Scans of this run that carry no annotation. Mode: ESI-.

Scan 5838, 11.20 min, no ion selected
255.2000, 1000

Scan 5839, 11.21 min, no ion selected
255.2000, 1000

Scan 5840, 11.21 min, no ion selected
255.2000, 1000

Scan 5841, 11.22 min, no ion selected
255.2000, 1000

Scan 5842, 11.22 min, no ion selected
255.2000, 1000

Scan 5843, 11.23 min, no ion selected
255.2000, 1000

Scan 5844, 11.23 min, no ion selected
255.2000, 1000

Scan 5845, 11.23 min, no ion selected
255.2000, 1000

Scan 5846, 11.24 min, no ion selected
255.2000, 1000

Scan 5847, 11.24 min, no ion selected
255.2000, 1000

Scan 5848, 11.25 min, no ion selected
255.2000, 1000

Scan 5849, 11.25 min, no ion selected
255.2000, 1000

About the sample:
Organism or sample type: Mus musculus
Acquired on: Agilent 6460 QQQ
Sample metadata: treatment: MED1 low-complexity domain with 150 nM RNA; fraction: input; method: standard dilution 1 in 20; material: liver metabolite extract with MED1 condensates; metabolite timing: added before incubation; extract: no heat step
Data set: Biomolecular condensates create phospholipid-enriched microenvironments (Part 6)
Accession: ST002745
